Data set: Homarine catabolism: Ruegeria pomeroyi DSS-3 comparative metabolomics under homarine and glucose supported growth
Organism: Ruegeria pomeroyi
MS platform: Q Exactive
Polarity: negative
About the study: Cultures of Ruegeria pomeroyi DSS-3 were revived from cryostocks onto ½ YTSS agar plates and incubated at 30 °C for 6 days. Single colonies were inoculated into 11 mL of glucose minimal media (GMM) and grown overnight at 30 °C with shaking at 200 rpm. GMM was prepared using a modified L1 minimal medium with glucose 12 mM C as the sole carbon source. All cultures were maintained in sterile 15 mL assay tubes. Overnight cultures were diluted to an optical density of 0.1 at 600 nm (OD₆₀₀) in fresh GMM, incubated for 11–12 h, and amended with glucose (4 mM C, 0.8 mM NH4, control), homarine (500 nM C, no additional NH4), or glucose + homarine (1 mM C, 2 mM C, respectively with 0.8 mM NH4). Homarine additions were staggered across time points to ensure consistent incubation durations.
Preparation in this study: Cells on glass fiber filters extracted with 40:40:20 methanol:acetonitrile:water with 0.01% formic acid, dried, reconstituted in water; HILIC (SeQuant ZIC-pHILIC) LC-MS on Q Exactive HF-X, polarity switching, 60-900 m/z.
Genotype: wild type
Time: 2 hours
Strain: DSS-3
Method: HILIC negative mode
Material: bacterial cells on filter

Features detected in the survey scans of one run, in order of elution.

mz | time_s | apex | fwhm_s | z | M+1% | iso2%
218.9631 | 746 | 3.8e4 | 15 | - | - | -
116.9585 | 747 | 3.5e4 | 15 | - | - | -
322.8860 | 748 | 3.6e4 | 8 | - | - | -
176.9285 | 748 | 3.5e4 | 17 | - | - | -
297.1068 | 749 | 1.2e5 | 8 | - | - | -
140.0456 | 749 | 3.9e4 | 6 | - | - | -
160.0243 | 749 | 3.8e4 | 13 | - | - | -
105.9348 | 750 | 3.8e4 | 12 | - | - | -
133.0591 | 751 | 6.0e4 | 24 | - | - | -
68.9945 | 752 | 5.2e4 | 7 | - | - | -
226.8713 | 752 | 4.7e4 | 23 | - | - | -
194.9963 | 752 | 4.3e4 | 9 | - | - | -
193.0349 | 753 | 5.8e4 | 21 | - | - | -
161.0084 | 753 | 5.0e4 | 11 | - | - | -
115.0057 | 753 | 4.1e4 | 29 | - | - | -
129.0295 | 753 | 3.7e4 | 13 | - | - | -
116.9274 | 754 | 2.7e5 | 15 | - | - | -
168.0269 | 754 | 1.3e5 | 6 | - | - | -
165.0773 | 754 | 5.5e4 | 31 | - | - | -
129.0376 | 756 | 5.2e4 | 23 | - | - | -
216.9215 | 756 | 5.2e4 | 10 | - | - | -
459.1136 | 758 | 6.4e4 | 11 | - | - | -
61.0095 | 758 | 4.4e4 | 6 | - | - | -
134.0462 | 759 | 2.1e5 | 19 | - | - | -
389.1260 | 759 | 1.1e5 | 12 | - | - | -
216.0886 | 759 | 6.1e4 | 18 | - | - | -
185.0030 | 759 | 6.0e4 | 8 | - | - | -
391.1230 | 759 | 4.0e4 | 9 | - | - | -
138.0662 | 760 | 1.3e5 | 5 | - | - | -
147.0667 | 760 | 1.2e5 | 6 | - | - | -
149.0460 | 760 | 8.5e4 | 5 | - | - | -
187.0619 | 760 | 8.1e4 | 15 | - | - | -
119.0239 | 760 | 6.7e4 | 6 | - | - | -
108.0556 | 760 | 6.6e4 | 5 | - | - | -
160.0508 | 760 | 6.6e4 | 14 | - | - | -
133.0397 | 760 | 5.8e4 | 18 | - | - | -
89.0133 | 760 | 4.7e4 | 12 | - | - | -
500.2018 | 760 | 3.6e4 | 4 | - | - | -
397.1131 | 761 | 6.0e4 | 11 | - | - | -
94.0286 | 761 | 4.7e4 | 14 | - | - | -
135.0665 | 761 | 4.3e4 | 18 | - | - | -
375.1312 | 762 | 2.7e5 | 13 | - | - | -
355.1537 | 762 | 9.3e4 | 11 | - | - | -
175.0241 | 762 | 9.2e4 | 9 | - | - | -
399.1547 | 762 | 8.5e4 | 13 | - | - | -
473.0828 | 762 | 6.4e4 | 13 | - | - | -
117.0910 | 762 | 5.5e4 | 13 | - | - | -
481.0960 | 762 | 5.0e4 | 11 | - | - | -
374.1278 | 762 | 4.9e4 | 10 | - | - | -
351.1428 | 762 | 3.5e4 | 7 | - | - | -
352.1459 | 763 | 4.2e5 | 14 | - | - | -
214.0812 | 763 | 1.2e5 | 22 | - | - | -
61.0259 | 763 | 5.7e4 | 86 | - | - | -
181.0135 | 763 | 5.4e4 | 8 | - | - | -
415.1420 | 763 | 4.8e4 | 14 | - | - | -
108.9951 | 763 | 3.9e4 | 17 | - | - | -
61.0167 | 764 | 2.4e5 | 11 | - | - | -
416.1449 | 764 | 2.3e5 | 15 | - | - | -
61.0360 | 764 | 8.5e4 | 32 | - | - | -
103.0025 | 765 | 2.2e5 | 12 | - | - | -
121.0284 | 765 | 1.8e5 | 15 | - | - | -
210.0781 | 766 | 5.0e4 | 11 | - | - | -
122.0349 | 768 | 2.2e5 | 6 | - | - | -
134.0714 | 768 | 7.2e4 | 9 | - | - | -
69.0082 | 768 | 6.8e4 | 15 | - | - | -
67.0289 | 768 | 5.7e4 | 14 | - | - | -
164.0458 | 768 | 5.7e4 | 15 | - | - | -
202.0730 | 768 | 5.2e4 | 13 | - | - | -
183.0669 | 768 | 4.8e4 | 11 | - | - | -
200.0936 | 768 | 3.9e4 | 13 | - | - | -
117.0910 | 769 | 5.4e4 | 16 | - | - | -
322.0447 | 770 | 8.2e4 | 11 | - | - | -
129.0546 | 770 | 3.7e4 | 6 | - | - | -
426.0224 | 771 | 1.5e5 | 13 | - | - | -
116.0342 | 771 | 4.9e4 | 51 | - | - | -
332.8843 | 771 | 4.2e4 | 17 | - | - | -
176.9285 | 771 | 3.7e4 | 9 | - | - | -
71.0126 | 772 | 1.1e5 | 12 | - | - | -
72.9919 | 772 | 5.9e4 | 45 | - | - | -
89.0232 | 773 | 1.4e5 | 11 | - | - | -
221.1544 | 773 | 4.6e4 | 59 | - | - | -
115.0055 | 773 | 3.7e4 | 11 | - | - | -
61.0165 | 774 | 2.3e5 | 10 | - | - | -
199.1700 | 775 | 4.8e4 | 75 | - | - | -
322.8862 | 775 | 4.1e4 | 18 | - | - | -
84.0192 | 775 | 3.5e4 | 10 | - | - | -
226.8761 | 776 | 4.5e4 | 45 | - | - | -
235.1213 | 777 | 5.9e4 | 65 | - | - | -
116.9585 | 777 | 3.8e4 | 22 | - | - | -
227.2015 | 778 | 3.5e4 | 4 | - | - | -
152.9855 | 779 | 2.0e5 | 9 | - | - | -
133.0397 | 779 | 4.7e4 | 19 | - | - | -
140.0455 | 779 | 4.6e4 | 10 | - | - | -
94.0286 | 779 | 4.5e4 | 33 | - | - | -
184.0624 | 779 | 3.7e4 | 17 | - | - | -
61.0169 | 780 | 2.3e5 | 8 | - | - | -
482.1024 | 780 | 1.2e5 | 15 | - | - | -
134.0462 | 782 | 8.4e4 | 15 | - | - | -
300.9043 | 784 | 7.8e4 | 45 | - | - | -
171.1383 | 784 | 4.8e4 | 25 | - | - | -
157.0112 | 785 | 4.7e4 | 35 | - | - | -
294.9038 | 785 | 4.3e4 | 42 | - | - | -
150.0300 | 785 | 3.9e4 | 34 | - | - | -
166.9566 | 786 | 9.7e4 | 54 | - | - | -
90.0086 | 787 | 7.2e4 | 24 | - | - | -
138.0299 | 787 | 5.3e4 | 30 | - | - | -
161.0825 | 787 | 5.0e4 | 11 | - | - | -
80.9156 | 787 | 4.2e4 | 19 | - | - | -
203.0934 | 787 | 4.0e4 | 9 | - | - | -
259.0225 | 788 | 5.4e4 | 30 | - | - | -
156.9542 | 788 | 4.6e4 | 58 | - | - | -
100.9844 | 789 | 2.1e5 | 91 | - | - | -
289.0333 | 789 | 5.9e4 | 12 | - | - | -
216.9215 | 789 | 5.6e4 | 58 | - | - | -
226.8738 | 789 | 4.7e4 | 11 | - | - | -
135.0554 | 789 | 4.5e4 | 14 | - | - | -
108.0386 | 789 | 4.4e4 | 29 | - | - | -
131.0354 | 790 | 1.8e5 | 20 | - | - | -
110.0348 | 790 | 1.5e5 | 13 | - | - | -
152.0457 | 790 | 5.9e4 | 15 | - | - | -
185.0825 | 790 | 4.8e4 | 12 | - | - | -
174.0666 | 790 | 3.6e4 | 14 | - | - | -
201.0775 | 790 | 3.6e4 | 15 | - | - | -
306.0768 | 792 | 4.1e4 | 15 | - | - | -
284.2678 | 793 | 5.6e4 | 25 | - | - | -
69.0082 | 793 | 5.6e4 | 16 | - | - | -
322.8863 | 793 | 5.1e4 | 25 | - | - | -
244.9058 | 794 | 5.5e4 | 52 | - | - | -
103.9978 | 794 | 4.6e4 | 87 | - | - | -
74.9926 | 794 | 4.0e4 | 13 | - | - | -
110.0429 | 794 | 3.9e4 | 26 | - | - | -
96.9763 | 795 | 4.2e5 | 13 | - | - | -
283.6375 | 795 | 4.0e4 | 96 | - | - | -
90.9702 | 796 | 2.7e5 | 127 | - | - | -
234.9322 | 796 | 1.2e5 | 41 | - | - | -
228.9316 | 796 | 1.2e5 | 59 | - | - | -
105.9348 | 796 | 4.1e4 | 63 | - | - | -
222.9146 | 797 | 6.6e4 | 35 | - | - | -
78.9177 | 797 | 4.3e4 | 9 | - | - | -
227.2013 | 797 | 3.6e4 | 9 | - | - | -
188.9388 | 798 | 1.1e5 | 58 | - | - | -
61.0165 | 799 | 1.6e5 | 9 | - | - | -
66.0085 | 799 | 1.6e5 | 6 | - | - | -
98.0348 | 799 | 3.9e4 | 27 | - | - | -
162.9593 | 800 | 1.9e5 | 58 | - | - | -
189.0777 | 800 | 1.4e5 | 5 | - | - | -
160.0508 | 800 | 6.7e4 | 22 | - | - | -
161.0826 | 800 | 3.8e4 | 8 | - | - | -
228.0886 | 800 | 3.6e4 | 7 | - | - | -
72.9919 | 800 | 3.6e4 | 7 | - | - | -
96.9589 | 801 | 2.5e5 | 27 | - | - | -
214.0813 | 801 | 1.2e5 | 16 | - | - | -
122.9665 | 801 | 1.2e5 | 58 | - | - | -
316.8785 | 801 | 4.4e4 | 24 | - | - | -
61.0029 | 803 | 8.6e4 | 10 | - | - | -
110.0348 | 804 | 1.2e5 | 11 | - | - | -
61.0359 | 804 | 1.1e5 | 5 | - | - | -
110.0236 | 804 | 3.6e4 | 6 | - | - | -
256.9142 | 805 | 4.8e4 | 13 | - | - | -
84.9895 | 805 | 3.8e4 | 24 | - | - | -
80.9156 | 805 | 3.7e4 | 15 | - | - | -
262.9077 | 806 | 4.5e4 | 45 | - | - | -
178.9333 | 807 | 4.2e4 | 14 | - | - | -
74.9926 | 809 | 3.6e4 | 7 | - | - | -
204.9128 | 810 | 7.0e4 | 41 | - | - | -
183.0137 | 810 | 5.4e4 | 15 | - | - | -
61.0164 | 811 | 1.6e5 | 22 | - | - | -
112.0141 | 811 | 4.0e4 | 27 | - | - | -
200.9857 | 812 | 1.1e5 | 11 | - | - | -
389.0181 | 812 | 5.7e4 | 18 | - | - | -
367.0360 | 813 | 3.7e5 | 13 | 1 | 16 | -
144.0558 | 813 | 1.2e5 | 6 | - | - | -
149.0459 | 813 | 1.1e5 | 8 | - | - | -
116.0243 | 813 | 7.3e4 | 16 | - | - | -
216.0888 | 813 | 7.1e4 | 24 | - | - | -
165.0774 | 813 | 5.2e4 | 34 | - | - | -
156.9957 | 813 | 5.1e4 | 25 | - | - | -
61.0267 | 813 | 5.1e4 | 19 | - | - | -
119.0604 | 813 | 5.0e4 | 40 | - | - | -
110.0237 | 813 | 4.9e4 | 6 | - | - | -
200.0938 | 813 | 4.7e4 | 11 | - | - | -
185.0824 | 813 | 4.4e4 | 19 | - | - | -
183.0670 | 813 | 4.2e4 | 9 | - | - | -
173.9863 | 814 | 4.0e4 | 6 | - | - | -
189.0400 | 814 | 3.8e4 | 10 | - | - | -
146.0239 | 815 | 3.7e4 | 24 | - | - | -
275.0887 | 816 | 1.4e5 | 11 | - | - | -
259.0225 | 818 | 2.6e5 | 11 | - | - | -
61.0202 | 818 | 5.3e4 | 9 | - | - | -
74.9926 | 819 | 3.5e4 | 8 | - | - | -
61.0037 | 822 | 5.8e4 | 21 | - | - | -
110.0429 | 822 | 5.1e4 | 11 | - | - | -
171.1383 | 822 | 4.9e4 | 20 | - | - | -
263.4754 | 822 | 4.9e4 | 9 | - | - | -
168.9627 | 823 | 2.5e5 | 12 | - | - | -
742.0680 | 823 | 5.0e4 | 10 | - | - | -
505.9885 | 825 | 1.7e5 | 22 | - | - | -
173.0461 | 825 | 7.9e4 | 35 | - | - | -
76.9868 | 825 | 5.3e4 | 5 | - | - | -
116.9585 | 825 | 3.9e4 | 31 | - | - | -
89.0133 | 825 | 3.8e4 | 9 | - | - | -
527.9574 | 826 | 5.7e4 | 17 | - | - | -
225.0891 | 826 | 4.0e4 | 7 | - | - | -
120.0556 | 827 | 2.7e5 | 15 | - | - | -
133.0397 | 827 | 7.4e4 | 11 | - | - | -
134.0714 | 827 | 7.3e4 | 17 | - | - | -
119.0239 | 827 | 6.2e4 | 9 | - | - | -
161.0824 | 827 | 6.0e4 | 8 | - | - | -
224.9060 | 829 | 6.4e4 | 11 | - | - | -
158.9337 | 830 | 9.4e4 | 14 | - | - | -
260.8736 | 830 | 4.9e4 | 9 | - | - | -
194.9054 | 832 | 3.0e5 | 5 | - | - | -
96.9684 | 832 | 2.7e5 | 21 | - | - | -
116.9274 | 832 | 2.2e5 | 66 | - | - | -
149.0083 | 832 | 1.8e5 | 13 | - | - | -
184.9850 | 832 | 1.4e5 | 9 | - | - | -
271.9252 | 832 | 7.2e4 | 6 | - | - | -
95.9750 | 832 | 6.8e4 | 6 | - | - | -
402.9954 | 832 | 6.3e4 | 7 | - | - | -
238.8913 | 833 | 1.1e5 | 13 | - | - | -
348.9030 | 833 | 1.1e5 | 9 | - | - | -
66.0086 | 834 | 3.4e5 | 8 | - | - | -
213.0737 | 834 | 1.5e5 | 6 | - | - | -
177.0774 | 834 | 1.3e5 | 8 | - | - | -
84.0191 | 834 | 9.9e4 | 8 | - | - | -
161.0459 | 834 | 9.5e4 | 7 | - | - | -
67.0289 | 834 | 8.8e4 | 17 | - | - | -
127.0503 | 834 | 7.6e4 | 9 | - | - | -
135.0554 | 834 | 7.6e4 | 14 | - | - | -
187.0621 | 834 | 6.4e4 | 9 | - | - | -
232.8830 | 834 | 6.4e4 | 11 | - | - | -
165.0774 | 834 | 6.0e4 | 15 | - | - | -
80.9156 | 834 | 4.5e4 | 15 | - | - | -
176.9329 | 835 | 1.8e5 | 11 | - | - | -
175.9362 | 835 | 1.3e5 | 11 | - | - | -
253.9144 | 835 | 8.9e4 | 6 | - | - | -
156.9260 | 835 | 7.6e4 | 11 | - | - | -
199.1699 | 835 | 6.0e4 | 26 | - | - | -
409.0012 | 836 | 1.3e5 | 10 | - | - | -
336.8589 | 836 | 1.2e5 | 13 | - | - | -
189.0776 | 836 | 1.2e5 | 6 | - | - | -
282.9532 | 836 | 1.1e5 | 10 | - | - | -
198.0780 | 836 | 9.0e4 | 22 | - | - | -
190.0729 | 836 | 8.0e4 | 7 | - | - | -
93.0082 | 836 | 7.8e4 | 8 | - | - | -
492.8799 | 836 | 7.7e4 | 11 | - | - | -
108.0555 | 836 | 7.3e4 | 12 | - | - | -
202.0729 | 836 | 7.2e4 | 8 | - | - | -
133.0590 | 836 | 7.0e4 | 9 | - | - | -
456.8081 | 836 | 6.2e4 | 8 | - | - | -
166.0613 | 836 | 4.5e4 | 54 | - | - | -
110.0236 | 836 | 3.8e4 | 7 | - | - | -
98.9653 | 836 | 3.6e4 | 9 | - | - | -
92.0242 | 837 | 4.3e5 | 8 | - | - | -
136.0506 | 837 | 3.5e5 | 7 | - | - | -
150.0664 | 837 | 2.9e5 | 10 | - | - | -
163.0617 | 837 | 2.5e5 | 6 | - | - | -
130.0401 | 837 | 2.2e5 | 9 | - | - | -
110.0349 | 837 | 2.0e5 | 6 | - | - | -
108.0192 | 837 | 1.8e5 | 7 | - | - | -
138.0663 | 837 | 1.8e5 | 8 | - | - | -
111.0189 | 837 | 1.1e5 | 10 | - | - | -
137.0347 | 837 | 1.1e5 | 9 | - | - | -
146.0714 | 837 | 1.1e5 | 8 | - | - | -
116.0244 | 837 | 9.7e4 | 8 | - | - | -
90.0086 | 837 | 9.2e4 | 11 | - | - | -
152.0457 | 837 | 8.7e4 | 7 | - | - | -
146.0350 | 837 | 8.4e4 | 9 | - | - | -
140.0456 | 837 | 7.3e4 | 10 | - | - | -
216.0886 | 837 | 6.3e4 | 7 | - | - | -
648.9005 | 837 | 5.1e4 | 8 | - | - | -
116.0342 | 837 | 4.6e4 | 16 | - | - | -
528.9509 | 838 | 9.3e4 | 10 | - | - | -
595.6641 | 838 | 6.1e4 | 8 | - | - | -
61.0167 | 839 | 1.7e5 | 14 | - | - | -
87.0076 | 839 | 9.3e4 | 10 | - | - | -
142.9722 | 840 | 3.6e5 | 8 | - | - | -
667.0650 | 840 | 1.5e5 | 8 | - | - | -
275.0887 | 840 | 1.3e5 | 9 | - | - | -
134.9150 | 840 | 6.7e4 | 14 | - | - | -
141.9758 | 840 | 6.0e4 | 5 | - | - | -
97.9788 | 841 | 1.9e5 | 7 | - | - | -
139.9730 | 841 | 1.4e5 | 6 | - | - | -
142.9807 | 841 | 9.0e4 | 5 | - | - | -
238.9446 | 842 | 2.7e5 | 5 | - | - | -
305.0689 | 844 | 2.7e5 | 11 | - | - | -
61.1154 | 844 | 2.4e5 | 14 | - | - | -
709.1131 | 845 | 1.5e5 | 7 | - | - | -
65.0133 | 846 | 4.3e5 | 7 | - | - | -
112.9845 | 847 | 3.1e5 | 266 | - | - | -
93.0334 | 847 | 1.7e5 | 81 | - | - | -
96.7121 | 848 | 4.0e5 | 13 | - | - | -
105.0446 | 848 | 3.7e5 | 8 | - | - | -
150.0664 | 848 | 3.4e5 | 8 | - | - | -
226.8763 | 848 | 3.3e5 | 14 | - | - | -
134.0349 | 848 | 3.1e5 | 7 | - | - | -
65.9973 | 848 | 2.9e5 | 9 | - | - | -
118.0399 | 848 | 2.8e5 | 13 | - | - | -
100.9590 | 849 | 2.7e5 | 7 | - | - | -
123.8343 | 849 | 2.3e5 | 5 | - | - | -
101.0233 | 849 | 2.3e5 | 12 | - | - | -
91.0209 | 849 | 2.2e5 | 37 | - | - | -
218.9050 | 849 | 2.1e5 | 10 | - | - | -
97.2066 | 850 | 3.2e5 | 14 | - | - | -
81.9519 | 850 | 1.6e5 | 9 | - | - | -
236.8836 | 851 | 3.4e5 | 16 | - | - | -
117.0182 | 852 | 3.3e5 | 8 | - | - | -
214.0801 | 852 | 1.7e5 | 21 | - | - | -
73.0283 | 853 | 2.3e5 | 6 | - | - | -
152.9166 | 853 | 2.2e5 | 14 | - | - | -
74.0235 | 854 | 2.1e5 | 16 | - | - | -
84.0079 | 854 | 1.4e5 | 10 | - | - | -
61.1154 | 855 | 2.3e5 | 7 | - | - | -
215.0738 | 855 | 1.9e5 | 11 | - | - | -
61.0169 | 857 | 2.1e5 | 10 | - | - | -
134.0350 | 859 | 4.1e5 | 8 | - | - | -
66.0085 | 859 | 3.9e5 | 6 | - | - | -
122.0349 | 859 | 3.8e5 | 5 | - | - | -
107.0240 | 859 | 3.6e5 | 8 | - | - | -
65.9973 | 859 | 3.6e5 | 6 | - | - | -
120.0557 | 859 | 3.6e5 | 13 | - | - | -
110.0348 | 859 | 3.5e5 | 7 | - | - | -
95.0239 | 859 | 3.5e5 | 5 | - | - | -
131.0354 | 859 | 3.4e5 | 14 | - | - | -
163.0618 | 859 | 3.4e5 | 9 | - | - | -
150.0665 | 859 | 3.1e5 | 8 | - | - | -
121.0509 | 859 | 2.9e5 | 14 | - | - | -
124.0506 | 859 | 2.8e5 | 11 | - | - | -
111.0553 | 859 | 2.6e5 | 7 | - | - | -
159.0668 | 859 | 2.5e5 | 9 | - | - | -
130.0400 | 859 | 2.5e5 | 9 | - | - | -
149.0459 | 859 | 2.3e5 | 6 | - | - | -
147.0666 | 859 | 2.3e5 | 3 | - | - | -
133.0509 | 859 | 2.2e5 | 11 | - | - | -
97.0395 | 859 | 2.2e5 | 7 | - | - | -
175.0619 | 859 | 2.0e5 | 5 | - | - | -
125.0346 | 859 | 1.8e5 | 7 | - | - | -
186.0779 | 859 | 1.8e5 | 8 | - | - | -
99.0188 | 859 | 1.7e5 | 11 | - | - | -
121.0396 | 859 | 1.7e5 | 8 | - | - | -
173.0825 | 859 | 1.5e5 | 9 | - | - | -
93.0083 | 859 | 1.5e5 | 6 | - | - | -
67.0290 | 859 | 1.4e5 | 5 | - | - | -
111.0189 | 859 | 1.3e5 | 8 | - | - | -
137.0347 | 859 | 1.3e5 | 6 | - | - | -
198.0781 | 859 | 1.2e5 | 10 | - | - | -
177.0775 | 859 | 1.2e5 | 8 | - | - | -
98.0348 | 859 | 9.3e4 | 7 | - | - | -
232.8832 | 859 | 7.7e4 | 11 | - | - | -
154.9647 | 860 | 1.8e5 | 10 | - | - | -
175.9363 | 860 | 1.2e5 | 7 | - | - | -
160.0621 | 860 | 5.5e4 | 6 | - | - | -
409.0013 | 861 | 1.2e5 | 12 | - | - | -
187.0619 | 861 | 9.7e4 | 9 | - | - | -
157.0113 | 861 | 6.7e4 | 28 | - | - | -
294.9934 | 862 | 1.2e5 | 4 | - | - | -
87.0076 | 862 | 9.2e4 | 19 | - | - | -
176.9331 | 862 | 9.2e4 | 8 | - | - | -
176.9256 | 862 | 7.7e4 | 5 | - | - | -
210.0591 | 862 | 6.0e4 | 51 | - | - | -
492.8797 | 862 | 5.5e4 | 7 | - | - | -
129.0376 | 862 | 5.1e4 | 13 | - | - | -
264.9426 | 863 | 3.9e5 | 5 | - | - | -
108.0555 | 863 | 8.8e4 | 8 | - | - | -
272.9219 | 863 | 4.8e4 | 6 | - | - | -
456.8078 | 863 | 4.1e4 | 8 | - | - | -
270.9255 | 864 | 3.9e5 | 8 | - | - | -
252.9147 | 864 | 3.1e5 | 6 | - | - | -
111.0076 | 864 | 2.7e5 | 8 | - | - | -
336.8589 | 864 | 1.3e5 | 9 | - | - | -
184.9850 | 864 | 9.9e4 | 6 | - | - | -
114.0185 | 864 | 8.3e4 | 17 | - | - | -
284.2679 | 864 | 6.3e4 | 6 | - | - | -
74.9925 | 864 | 4.7e4 | 48 | - | - | -
166.9743 | 865 | 3.8e5 | 8 | - | - | -
78.9578 | 865 | 3.5e5 | 10 | - | - | -
244.9523 | 865 | 1.8e5 | 5 | - | - | -
238.8913 | 865 | 1.2e5 | 7 | - | - | -
95.9749 | 865 | 6.4e4 | 12 | - | - | -
132.0292 | 865 | 4.9e4 | 41 | - | - | -
184.0622 | 865 | 4.8e4 | 22 | - | - | -
84.0191 | 865 | 4.4e4 | 47 | - | - | -
96.9684 | 866 | 3.4e5 | 93 | - | - | -
98.9479 | 866 | 1.7e5 | 127 | - | - | -
260.8735 | 866 | 5.9e4 | 24 | - | - | -
98.9656 | 866 | 4.9e4 | 13 | - | - | -
228.0698 | 866 | 4.7e4 | 10 | - | - | -
358.8409 | 866 | 4.0e4 | 9 | - | - | -
185.0825 | 866 | 3.5e4 | 17 | - | - | -
133.0132 | 867 | 1.1e5 | 36 | - | - | -
237.1244 | 867 | 8.5e4 | 89 | - | - | -
149.0083 | 867 | 8.3e4 | 14 | - | - | -
174.9462 | 867 | 5.6e4 | 7 | - | - | -
203.0563 | 867 | 4.0e4 | 7 | - | - | -
171.1383 | 868 | 3.9e4 | 18 | - | - | -
146.0450 | 869 | 1.1e5 | 38 | - | - | -
322.9302 | 869 | 4.6e4 | 7 | - | - | -
108.0385 | 871 | 5.1e4 | 20 | - | - | -
89.0133 | 871 | 4.7e4 | 16 | - | - | -
210.0782 | 871 | 4.3e4 | 12 | - | - | -
